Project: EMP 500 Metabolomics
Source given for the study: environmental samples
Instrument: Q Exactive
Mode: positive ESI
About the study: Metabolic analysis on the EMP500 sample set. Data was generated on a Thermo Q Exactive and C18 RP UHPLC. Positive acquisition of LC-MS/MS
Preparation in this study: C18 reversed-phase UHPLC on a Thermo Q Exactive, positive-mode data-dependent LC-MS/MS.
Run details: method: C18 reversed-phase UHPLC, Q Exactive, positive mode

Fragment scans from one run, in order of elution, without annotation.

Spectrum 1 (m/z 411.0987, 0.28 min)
strong (>30%): 143.0190 185.0296 245.0506
medium (5-30%): 155.0189 161.0296 167.0190 227.0402 246.0525 263.0611 305.0712

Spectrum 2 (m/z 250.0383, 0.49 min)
strong (>30%): 136.0619 178.0539 222.0440 240.0543
medium (5-30%): 56.9653 84.9599 196.0651 204.0334 232.9286 250.0386

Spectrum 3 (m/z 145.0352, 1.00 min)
strong (>30%): 84.9598 122.0193
medium (5-30%): 97.0078 102.9703 120.9808 121.9662
weak (<5%): 56.9652 85.0285 99.0441 100.1121

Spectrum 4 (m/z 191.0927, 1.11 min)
strong (>30%): 139.9821 167.9773 191.0934
medium (5-30%): 105.9630 115.0388 116.9666 149.9406 154.9693
weak (<5%): 123.9645 133.0647

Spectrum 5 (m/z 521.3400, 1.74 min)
strong (>30%): 102.0914 485.3586
medium (5-30%): 184.1689 302.1956 486.3636
weak (<5%): 84.0813 103.0943 123.1168 359.2268 441.3279

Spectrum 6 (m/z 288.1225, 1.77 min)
strong (>30%): 288.1228
medium (5-30%): 90.9768 271.1076
weak (<5%): 84.9598 126.0762 220.9351 237.9083 242.1181 242.9067 245.0679

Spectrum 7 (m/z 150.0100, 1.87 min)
strong (>30%): 99.0033 122.0193 128.0192
medium (5-30%): 67.9352 89.0598 100.0240 125.9611 126.9722 130.9664 132.0036

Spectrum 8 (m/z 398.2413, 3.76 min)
strong (>30%): 398.2395
medium (5-30%): 57.0705 80.9480 95.0861 112.9192 119.0859 123.1169 163.1464 254.9284 379.3175

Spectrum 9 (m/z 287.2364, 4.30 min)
strong (>30%): 69.0701 81.0701 85.0649 95.0856 105.0699 119.0855 133.1012 147.1168 175.0159 287.2322

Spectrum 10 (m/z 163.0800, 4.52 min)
strong (>30%): 105.0336
medium (5-30%): 106.0370 121.0165 139.0268
weak (<5%): 57.0704 89.0599 95.0490 113.9638 131.9743 139.9821

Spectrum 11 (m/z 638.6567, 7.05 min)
strong (>30%): 309.3257 310.3094
medium (5-30%): 311.3143 327.3388 593.6036
weak (<5%): 129.0775 167.8718 228.9893 439.8923

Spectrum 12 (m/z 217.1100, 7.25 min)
strong (>30%): 153.9371
medium (5-30%): 69.9915 80.9482 130.1148 135.9261 175.0984
